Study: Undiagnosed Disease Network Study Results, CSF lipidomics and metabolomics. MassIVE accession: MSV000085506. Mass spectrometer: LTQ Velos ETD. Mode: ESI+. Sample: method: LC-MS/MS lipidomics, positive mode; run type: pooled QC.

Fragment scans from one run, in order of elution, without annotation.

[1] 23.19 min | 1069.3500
503.224 / 12, 690.460 / 10, 735.419 / 10, 759.755 / 9, 784.651 / 34
785.661 / 27, 787.602 / 100, 788.632 / 62, 813.789 / 16, 902.552 / 8
957.521 / 19, 1011.131 / 9, 1013.032 / 19, 1013.816 / 57

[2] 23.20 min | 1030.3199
163.061 / 5, 223.064 / 8, 237.080 / 100, 238.081 / 37, 239.077 / 41
240.077 / 5, 311.099 / 5

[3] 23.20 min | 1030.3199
237.101 / 5, 979.663 / 10, 980.461 / 49, 981.317 / 100

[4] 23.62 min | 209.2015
124.097 / 7, 139.083 / 15, 149.059 / 21, 151.163 / 2, 152.143 / 16
153.190 / 6, 163.170 / 2, 166.155 / 4, 167.073 / 14, 182.176 / 32
191.117 / 26, 192.217 / 13, 209.199 / 100

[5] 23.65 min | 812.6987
138.903 / 5, 167.790 / 5, 184.074 / 54, 266.287 / 7, 284.296 / 29
311.882 / 6, 339.394 / 6, 566.528 / 5, 614.622 / 8, 632.636 / 100
656.809 / 6, 774.857 / 5, 794.685 / 8, 812.704 / 19

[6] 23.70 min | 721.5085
123.117 / 64, 151.889 / 67, 185.203 / 70, 195.839 / 63, 274.808 / 76
356.933 / 66, 371.163 / 83, 373.123 / 85, 410.329 / 86, 411.328 / 100
462.495 / 91, 624.648 / 84, 641.493 / 78, 671.917 / 78

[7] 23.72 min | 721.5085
465.304 / 19, 591.407 / 34, 595.586 / 24, 603.708 / 16, 637.095 / 18
659.625 / 16, 661.589 / 69, 662.649 / 16, 663.456 / 30, 664.061 / 17
685.646 / 22, 702.930 / 34, 703.678 / 100, 704.589 / 29

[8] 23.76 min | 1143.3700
697.423 / 39, 756.438 / 42, 789.381 / 28, 839.387 / 27, 891.836 / 27
993.226 / 35, 1029.376 / 41, 1035.556 / 37, 1058.852 / 76, 1082.281 / 40
1083.894 / 53, 1086.007 / 74, 1107.967 / 100, 1125.890 / 67

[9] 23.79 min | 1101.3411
1053.220 / 15, 1054.312 / 100

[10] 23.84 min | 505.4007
137.132 / 7, 407.273 / 12, 416.946 / 11, 420.864 / 11, 445.263 / 18
446.383 / 8, 447.128 / 17, 448.158 / 7, 461.264 / 15, 463.229 / 10
470.299 / 10, 487.328 / 100, 488.365 / 29, 496.968 / 98

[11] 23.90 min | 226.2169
100.134 / 31, 126.170 / 1, 140.179 / 2, 141.130 / 17, 166.126 / 26
168.204 / 8, 169.196 / 4, 208.236 / 6, 209.159 / 4, 226.215 / 100

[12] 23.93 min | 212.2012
58.071 / 4, 86.111 / 100, 100.114 / 47, 126.138 / 7, 127.133 / 6
141.119 / 41, 166.155 / 5, 170.196 / 9, 195.171 / 7

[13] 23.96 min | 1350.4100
960.923 / 28, 1154.148 / 31, 1164.913 / 43, 1176.538 / 38, 1200.127 / 40
1261.570 / 45, 1264.874 / 31, 1290.287 / 31, 1298.203 / 32, 1301.396 / 30
1303.123 / 29, 1314.325 / 80, 1332.590 / 100, 1333.363 / 38

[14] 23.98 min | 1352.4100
838.620 / 43, 960.395 / 35, 1010.031 / 45, 1155.318 / 69, 1168.647 / 31
1200.547 / 28, 1220.864 / 37, 1230.892 / 28, 1267.200 / 67, 1268.057 / 30
1292.123 / 48, 1313.869 / 27, 1333.957 / 100, 1335.251 / 30

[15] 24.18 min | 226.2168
86.086 / 29, 100.102 / 30, 123.159 / 4, 126.059 / 1, 141.103 / 18
141.970 / 2, 150.170 / 5, 165.191 / 2, 166.094 / 31, 167.150 / 24
168.177 / 9, 208.263 / 6, 209.182 / 3, 226.214 / 100

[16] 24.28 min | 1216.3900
398.049 / 100, 623.228 / 67, 788.918 / 77, 834.701 / 22, 1048.277 / 28
1076.606 / 41, 1131.347 / 96, 1133.276 / 53, 1153.942 / 28, 1157.976 / 28
1178.795 / 22, 1186.427 / 31, 1198.089 / 76, 1200.269 / 37

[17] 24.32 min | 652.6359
311.389 / 5, 342.365 / 2, 386.119 / 2, 503.295 / 1, 565.402 / 1
592.553 / 4, 593.541 / 2, 594.497 / 2, 608.970 / 2, 616.688 / 2
633.919 / 2, 634.693 / 9, 635.464 / 14, 652.635 / 100

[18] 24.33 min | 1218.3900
787.514 / 20, 845.343 / 27, 898.730 / 18, 1010.778 / 18, 1067.895 / 21
1074.835 / 20, 1090.342 / 24, 1132.891 / 16, 1136.831 / 18, 1142.893 / 17
1157.939 / 100, 1160.835 / 45, 1169.630 / 28, 1200.239 / 24

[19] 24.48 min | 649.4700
147.118 / 2, 189.165 / 1, 347.179 / 5, 348.182 / 6, 385.231 / 1
386.234 / 2, 403.241 / 1, 404.245 / 2, 441.294 / 9, 442.297 / 22
443.300 / 6, 592.402 / 7, 593.406 / 3, 649.468 / 100

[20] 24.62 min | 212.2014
108.139 / 4, 109.054 / 2, 114.075 / 2, 123.100 / 9, 127.172 / 6
138.075 / 2, 140.095 / 3, 141.102 / 34, 142.086 / 3, 152.156 / 20
153.135 / 13, 194.127 / 12, 195.235 / 8, 212.204 / 100

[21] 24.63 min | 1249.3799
149.046 / 4, 207.069 / 5, 223.065 / 9, 237.080 / 100, 238.080 / 15
239.078 / 11, 241.039 / 4

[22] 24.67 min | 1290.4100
972.519 / 62, 1034.535 / 33, 1103.953 / 32, 1124.762 / 44, 1140.777 / 58
1147.443 / 46, 1160.449 / 41, 1205.726 / 41, 1224.565 / 38, 1230.172 / 63
1230.812 / 38, 1232.134 / 49, 1255.729 / 43, 1271.946 / 100

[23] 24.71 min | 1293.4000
371.143 / 45, 799.445 / 66, 837.760 / 41, 845.837 / 35, 1042.070 / 43
1120.370 / 62, 1208.222 / 64, 1234.954 / 48, 1237.176 / 52, 1238.896 / 67
1249.449 / 95, 1265.206 / 46, 1275.136 / 54, 1275.782 / 100

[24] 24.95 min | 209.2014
113.128 / 6, 124.127 / 39, 125.154 / 7, 139.074 / 69, 149.134 / 61
152.146 / 100, 163.209 / 10, 167.144 / 47, 191.077 / 92

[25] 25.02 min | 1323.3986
149.047 / 6, 223.064 / 8, 237.080 / 100, 238.081 / 16, 239.076 / 13
311.096 / 5, 476.516 / 5

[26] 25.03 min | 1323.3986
207.067 / 4, 223.064 / 11, 225.041 / 5, 237.080 / 100, 238.081 / 20
327.088 / 4

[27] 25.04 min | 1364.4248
497.152 / 32, 752.704 / 29, 1053.384 / 21, 1081.731 / 14, 1214.121 / 22
1280.395 / 24, 1290.960 / 100, 1304.565 / 35, 1305.878 / 45, 1313.200 / 22
1314.861 / 35, 1335.074 / 85, 1348.035 / 23, 1349.289 / 28

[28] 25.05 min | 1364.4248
944.625 / 43, 1060.745 / 19, 1090.092 / 27, 1215.062 / 30, 1279.115 / 100
1282.303 / 29, 1301.138 / 24, 1302.934 / 18, 1304.643 / 47, 1327.986 / 21
1337.165 / 30, 1339.143 / 33, 1346.222 / 71, 1346.967 / 25

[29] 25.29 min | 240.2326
100.117 / 100, 140.168 / 6, 141.169 / 21, 154.081 / 10, 164.214 / 24
169.164 / 7, 180.110 / 40, 181.146 / 90, 182.202 / 17, 183.154 / 6
194.171 / 9, 198.185 / 8, 222.131 / 14, 223.229 / 22

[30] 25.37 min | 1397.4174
207.070 / 9, 223.065 / 12, 237.080 / 100, 238.083 / 16, 239.078 / 8
268.788 / 6, 286.727 / 7, 507.035 / 8, 551.186 / 7, 577.807 / 8
694.613 / 7, 906.375 / 6, 1060.884 / 7, 1333.883 / 7

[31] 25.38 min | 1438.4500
641.610 / 44, 832.344 / 65, 1100.175 / 71, 1333.153 / 46, 1338.371 / 51
1341.543 / 63, 1352.476 / 39, 1372.120 / 43, 1387.005 / 100, 1389.029 / 48
1402.506 / 66, 1419.541 / 65, 1421.363 / 55, 1429.031 / 43

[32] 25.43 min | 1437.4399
1103.793 / 35, 1107.812 / 36, 1236.773 / 19, 1255.139 / 22, 1287.225 / 23
1288.092 / 36, 1307.462 / 20, 1351.946 / 29, 1373.927 / 19, 1378.062 / 21
1379.668 / 27, 1391.997 / 30, 1402.347 / 31, 1419.046 / 100

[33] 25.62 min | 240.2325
100.110 / 100, 141.162 / 36, 142.167 / 4, 154.128 / 10, 155.167 / 8
164.193 / 22, 169.180 / 5, 180.149 / 39, 181.215 / 92, 183.164 / 9
194.044 / 4, 198.225 / 14, 222.142 / 15, 223.175 / 22

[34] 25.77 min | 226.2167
86.102 / 70, 123.068 / 16, 127.156 / 5, 140.185 / 6, 141.107 / 44
150.183 / 19, 166.113 / 100, 167.165 / 63, 168.172 / 20, 169.180 / 7
184.170 / 10, 208.130 / 21, 209.203 / 7

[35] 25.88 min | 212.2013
86.120 / 100, 100.102 / 47, 108.087 / 4, 140.173 / 4, 141.097 / 46
152.149 / 35, 153.192 / 22, 154.136 / 9, 170.179 / 11, 194.146 / 11
195.196 / 13

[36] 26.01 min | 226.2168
123.137 / 14, 127.167 / 8, 140.118 / 6, 141.116 / 46, 150.130 / 27
165.197 / 6, 166.113 / 100, 167.152 / 89, 168.179 / 36, 184.200 / 12
208.103 / 21, 209.217 / 16

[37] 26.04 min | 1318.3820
1122.002 / 16, 1146.087 / 21, 1168.889 / 16, 1184.268 / 17, 1223.050 / 26
1234.518 / 47, 1256.892 / 13, 1260.574 / 15, 1262.902 / 13, 1268.736 / 17
1283.798 / 18, 1291.064 / 15, 1301.240 / 100, 1302.177 / 16

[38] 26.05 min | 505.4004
253.027 / 7, 269.028 / 4, 280.916 / 5, 283.092 / 5, 303.191 / 4
390.961 / 5, 417.034 / 8, 445.108 / 13, 446.174 / 6, 447.204 / 17
487.424 / 35, 488.370 / 14, 497.174 / 35, 505.407 / 100

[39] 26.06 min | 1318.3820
703.410 / 22, 1004.949 / 24, 1090.923 / 37, 1202.947 / 25, 1216.547 / 22
1218.770 / 34, 1233.177 / 74, 1244.202 / 27, 1258.309 / 33, 1259.390 / 24
1282.092 / 22, 1283.290 / 29, 1300.172 / 72, 1301.085 / 100

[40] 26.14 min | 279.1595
149.024 / 100, 279.156 / 5

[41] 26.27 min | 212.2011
72.092 / 32, 86.121 / 72, 100.095 / 40, 108.138 / 4, 123.152 / 7
141.188 / 31, 152.145 / 21, 153.140 / 15, 166.173 / 4, 194.172 / 11
195.246 / 5, 212.200 / 100

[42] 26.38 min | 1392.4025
1044.969 / 19, 1072.228 / 21, 1086.079 / 24, 1182.227 / 20, 1211.667 / 28
1327.203 / 20, 1332.655 / 17, 1345.009 / 41, 1347.245 / 19, 1357.572 / 27
1362.511 / 21, 1366.645 / 19, 1374.340 / 46, 1375.238 / 100

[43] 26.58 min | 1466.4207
789.711 / 44, 975.461 / 45, 1137.140 / 48, 1378.138 / 52, 1382.370 / 68
1391.153 / 48, 1395.663 / 49, 1398.311 / 98, 1407.170 / 43, 1409.636 / 40
1431.211 / 63, 1432.107 / 50, 1448.995 / 93, 1450.275 / 100

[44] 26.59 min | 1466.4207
843.712 / 18, 1180.661 / 28, 1222.628 / 22, 1338.590 / 17, 1346.806 / 17
1382.736 / 16, 1391.370 / 17, 1406.931 / 17, 1408.108 / 47, 1410.280 / 17
1422.363 / 25, 1447.306 / 25, 1448.384 / 100, 1449.164 / 64

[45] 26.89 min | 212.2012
72.076 / 100, 108.047 / 6, 123.141 / 22, 136.165 / 8, 138.138 / 5
141.115 / 100, 150.076 / 4, 154.201 / 32, 169.165 / 13, 170.197 / 13
171.104 / 4, 180.052 / 7, 194.130 / 38, 195.213 / 23

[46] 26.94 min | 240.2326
86.109 / 5, 100.107 / 27, 123.122 / 3, 136.096 / 2, 141.082 / 7
155.128 / 2, 164.126 / 4, 180.107 / 9, 181.202 / 20, 183.231 / 2
198.186 / 1, 222.162 / 2, 223.160 / 4, 240.229 / 100

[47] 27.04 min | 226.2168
86.102 / 27, 123.079 / 6, 141.142 / 18, 150.178 / 6, 166.115 / 29
167.134 / 26, 169.119 / 4, 208.216 / 5, 226.213 / 100

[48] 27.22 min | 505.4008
253.071 / 58, 269.007 / 15, 281.138 / 13, 283.126 / 25, 355.243 / 14
420.000 / 21, 429.405 / 13, 445.272 / 51, 446.469 / 15, 447.223 / 31
461.339 / 12, 487.448 / 95, 488.357 / 93, 496.979 / 100

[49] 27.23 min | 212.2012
72.106 / 45, 86.122 / 100, 108.118 / 8, 124.152 / 4, 126.140 / 7
127.108 / 7, 141.053 / 56, 152.148 / 36, 153.139 / 20, 154.201 / 14
166.070 / 4, 170.189 / 11, 195.188 / 11

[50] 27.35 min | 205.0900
145.185 / 8, 149.102 / 100, 159.157 / 5, 164.035 / 13, 187.125 / 26

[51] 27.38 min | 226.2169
86.115 / 86, 100.101 / 100, 123.088 / 18, 140.086 / 7, 141.118 / 57
150.184 / 22, 166.109 / 88, 167.178 / 65, 168.151 / 28, 184.208 / 9
208.207 / 17, 209.165 / 15

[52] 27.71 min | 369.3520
135.110 / 60, 147.140 / 50, 149.106 / 32, 161.135 / 71, 175.174 / 38
189.141 / 53, 203.165 / 56, 215.168 / 37, 233.206 / 71, 243.223 / 100
257.239 / 64, 259.248 / 58, 273.243 / 47, 287.257 / 69

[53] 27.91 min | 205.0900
107.129 / 4, 109.053 / 6, 121.037 / 9, 135.045 / 13, 149.090 / 100
163.150 / 8, 164.022 / 13, 177.169 / 9, 187.213 / 24

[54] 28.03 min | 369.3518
135.107 / 33, 147.135 / 28, 149.140 / 19, 161.162 / 41, 175.223 / 22
189.162 / 33, 203.180 / 32, 233.233 / 42, 243.218 / 58, 257.231 / 36
259.260 / 34, 273.254 / 23, 287.269 / 35, 369.355 / 100

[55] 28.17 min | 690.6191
259.327 / 4, 369.306 / 12, 505.126 / 4, 593.127 / 3, 605.436 / 6
630.295 / 4, 631.256 / 5, 632.595 / 5, 655.590 / 4, 672.467 / 19
673.491 / 68, 674.469 / 8, 681.668 / 13, 690.625 / 100

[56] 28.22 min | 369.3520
201.255 / 15, 215.262 / 39, 219.277 / 32, 229.282 / 35, 243.286 / 100
245.279 / 18, 247.300 / 25, 257.297 / 61, 259.296 / 57, 271.312 / 13
273.298 / 47, 285.320 / 18, 287.305 / 66, 313.320 / 20

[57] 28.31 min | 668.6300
369.446 / 49, 370.396 / 100, 371.405 / 73, 650.770 / 11, 651.808 / 10
659.959 / 10

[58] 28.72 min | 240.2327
140.093 / 4, 141.099 / 29, 164.131 / 19, 169.167 / 5, 179.024 / 6
180.128 / 58, 181.153 / 100, 182.221 / 16, 183.124 / 7, 198.207 / 9
222.173 / 17, 223.201 / 17

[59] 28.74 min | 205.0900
119.113 / 10, 123.151 / 5, 145.153 / 12, 146.998 / 4, 149.091 / 100
161.108 / 6, 164.098 / 21, 177.165 / 16, 187.193 / 15, 188.216 / 10

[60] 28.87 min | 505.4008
252.921 / 13, 329.227 / 12, 355.177 / 9, 411.498 / 10, 417.132 / 11
420.248 / 24, 429.261 / 15, 431.157 / 11, 445.251 / 23, 446.033 / 12
447.155 / 50, 487.339 / 79, 488.274 / 31, 497.101 / 100

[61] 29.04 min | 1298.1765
106.950 / 69, 138.880 / 94, 232.887 / 88, 317.304 / 98, 319.338 / 100
408.012 / 79, 439.847 / 92, 663.307 / 96, 779.671 / 94, 886.016 / 93
1185.772 / 98, 1257.451 / 97

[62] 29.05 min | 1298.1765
673.641 / 100, 753.399 / 21, 876.723 / 13, 999.180 / 18, 1045.020 / 23
1111.600 / 14, 1122.231 / 13, 1147.789 / 13, 1208.344 / 14, 1240.031 / 30
1241.224 / 25, 1279.383 / 47, 1280.144 / 16, 1281.212 / 14

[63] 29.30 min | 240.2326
100.102 / 94, 123.102 / 13, 140.173 / 7, 141.115 / 32, 155.149 / 8
164.138 / 21, 180.103 / 56, 181.192 / 100, 182.176 / 22, 183.230 / 7
194.106 / 6, 198.152 / 9, 222.199 / 11, 223.169 / 17

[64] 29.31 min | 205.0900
109.146 / 8, 145.099 / 16, 147.037 / 6, 149.123 / 100, 161.145 / 8
161.989 / 5, 164.099 / 19, 177.180 / 7, 187.233 / 23

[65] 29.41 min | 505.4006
335.069 / 8, 355.142 / 10, 387.165 / 10, 389.309 / 7, 420.066 / 18
420.969 / 9, 428.241 / 10, 445.275 / 43, 447.211 / 37, 463.338 / 7
487.482 / 54, 488.325 / 36, 496.212 / 12, 497.220 / 100

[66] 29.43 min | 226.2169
100.102 / 77, 123.128 / 17, 141.092 / 45, 150.107 / 31, 154.204 / 4
155.120 / 6, 166.096 / 100, 167.139 / 64, 168.106 / 27, 184.151 / 9
208.153 / 10, 209.171 / 10

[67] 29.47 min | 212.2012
86.090 / 100, 100.129 / 50, 122.153 / 5, 127.141 / 10, 141.125 / 39
152.113 / 35, 154.103 / 16, 155.144 / 5, 170.190 / 6, 194.224 / 12
195.199 / 7

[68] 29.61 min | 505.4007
355.905 / 16, 387.133 / 16, 420.967 / 36, 443.366 / 23, 445.304 / 82
447.181 / 52, 447.953 / 25, 463.178 / 16, 464.234 / 18, 469.341 / 21
487.544 / 100, 488.371 / 66, 496.750 / 92, 497.387 / 37

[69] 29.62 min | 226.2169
72.079 / 11, 100.096 / 95, 140.173 / 10, 141.126 / 42, 150.161 / 21
165.190 / 6, 166.111 / 100, 167.158 / 77, 168.198 / 28, 184.208 / 13
208.164 / 16, 209.136 / 10

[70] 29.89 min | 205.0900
121.093 / 6, 141.177 / 4, 149.026 / 100, 159.097 / 8, 161.080 / 8
164.058 / 34, 187.223 / 14

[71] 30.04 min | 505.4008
345.190 / 11, 355.226 / 12, 375.008 / 13, 387.363 / 16, 417.354 / 16
420.738 / 18, 424.201 / 11, 431.307 / 14, 445.207 / 33, 446.314 / 17
447.205 / 39, 487.305 / 100, 488.268 / 49, 497.017 / 74

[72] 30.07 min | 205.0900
145.129 / 6, 147.016 / 6, 149.051 / 100, 161.139 / 6, 163.036 / 10
163.968 / 25, 177.082 / 9, 187.200 / 13

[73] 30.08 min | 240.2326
100.137 / 100, 136.117 / 5, 141.165 / 23, 154.143 / 14, 164.121 / 24
169.213 / 6, 179.115 / 7, 180.125 / 62, 181.174 / 97, 182.163 / 14
183.107 / 9, 198.234 / 6, 222.215 / 16, 223.158 / 22

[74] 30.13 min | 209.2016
124.144 / 43, 139.126 / 60, 149.102 / 65, 152.158 / 81, 153.169 / 15
167.058 / 36, 182.200 / 100, 190.211 / 4, 191.199 / 70

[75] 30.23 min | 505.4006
355.252 / 5, 417.290 / 4, 421.119 / 6, 443.231 / 4, 445.128 / 17
446.110 / 11, 447.191 / 14, 461.137 / 5, 464.062 / 5, 487.299 / 19
488.261 / 19, 496.859 / 39, 497.592 / 6, 505.404 / 100

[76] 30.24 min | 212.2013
58.061 / 5, 86.087 / 84, 100.093 / 36, 126.115 / 4, 127.109 / 6
141.083 / 39, 152.142 / 26, 153.160 / 17, 154.175 / 12, 155.195 / 5
194.231 / 12, 195.235 / 8, 212.199 / 100

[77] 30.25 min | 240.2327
100.081 / 100, 136.128 / 5, 141.112 / 23, 155.190 / 6, 179.188 / 9
180.143 / 68, 181.178 / 89, 194.232 / 7, 198.241 / 8, 222.168 / 16
223.143 / 22

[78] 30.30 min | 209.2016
124.066 / 26, 139.122 / 37, 149.102 / 45, 152.200 / 62, 153.193 / 11
166.155 / 5, 167.070 / 36, 182.211 / 100, 191.031 / 76

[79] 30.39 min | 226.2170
100.115 / 68, 123.163 / 11, 141.140 / 36, 150.184 / 14, 155.148 / 4
165.077 / 5, 166.156 / 100, 167.208 / 57, 168.206 / 20, 169.199 / 8
208.157 / 15, 209.211 / 14

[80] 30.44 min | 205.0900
123.162 / 6, 143.017 / 5, 145.053 / 14, 147.143 / 11, 149.103 / 100
163.041 / 7, 164.058 / 32, 177.202 / 6, 187.088 / 25, 188.194 / 9

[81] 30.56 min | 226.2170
72.088 / 4, 100.084 / 31, 123.071 / 5, 141.110 / 14, 155.092 / 3
165.212 / 2, 166.088 / 41, 167.098 / 23, 168.177 / 8, 169.191 / 4
184.130 / 5, 208.214 / 5, 209.241 / 4, 226.219 / 100

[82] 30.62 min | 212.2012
72.103 / 39, 86.103 / 71, 100.121 / 39, 108.131 / 3, 126.151 / 5
127.098 / 4, 141.127 / 34, 153.145 / 16, 154.168 / 8, 170.174 / 5
195.237 / 6, 212.199 / 100

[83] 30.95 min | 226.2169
100.140 / 74, 141.118 / 46, 150.155 / 20, 165.216 / 5, 166.186 / 100
167.166 / 64, 180.234 / 6, 208.178 / 14, 209.248 / 14

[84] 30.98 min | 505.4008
355.234 / 11, 387.154 / 9, 391.392 / 11, 417.241 / 11, 419.955 / 11
421.119 / 19, 423.098 / 16, 445.206 / 56, 446.259 / 10, 447.122 / 41
464.264 / 11, 487.295 / 58, 488.369 / 24, 497.023 / 100

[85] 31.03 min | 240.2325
100.106 / 100, 136.109 / 6, 164.135 / 19, 169.205 / 6, 179.176 / 5
180.097 / 61, 181.189 / 91, 194.172 / 6, 198.235 / 4, 222.142 / 16
223.233 / 18

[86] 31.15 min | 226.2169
86.122 / 52, 100.120 / 63, 140.169 / 8, 141.115 / 36, 150.154 / 17
165.161 / 5, 166.117 / 100, 167.164 / 53, 184.143 / 8, 208.239 / 14
209.188 / 8

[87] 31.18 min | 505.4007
355.102 / 13, 357.274 / 9, 393.165 / 9, 417.459 / 9, 431.196 / 16
444.733 / 23, 445.348 / 26, 446.136 / 10, 447.155 / 45, 463.305 / 9
469.331 / 12, 487.406 / 71, 488.436 / 27, 496.994 / 100

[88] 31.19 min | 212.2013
72.082 / 100, 100.131 / 99, 123.155 / 21, 124.053 / 13, 127.145 / 16
140.081 / 12, 141.105 / 84, 152.118 / 72, 153.143 / 58, 154.173 / 25
155.187 / 15, 170.168 / 20, 194.239 / 31, 195.137 / 23

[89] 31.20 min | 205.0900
145.109 / 12, 147.052 / 5, 148.995 / 100, 161.126 / 5, 162.017 / 6
164.049 / 22, 177.161 / 9, 187.176 / 31

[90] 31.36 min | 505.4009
356.077 / 14, 417.139 / 17, 420.194 / 15, 421.081 / 24, 422.950 / 19
427.497 / 13, 445.038 / 46, 446.070 / 21, 447.170 / 65, 448.220 / 15
469.309 / 14, 487.345 / 81, 488.387 / 51, 497.004 / 100

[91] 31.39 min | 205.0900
145.076 / 7, 147.081 / 9, 149.095 / 100, 162.977 / 11, 164.077 / 46
177.199 / 16, 187.145 / 24
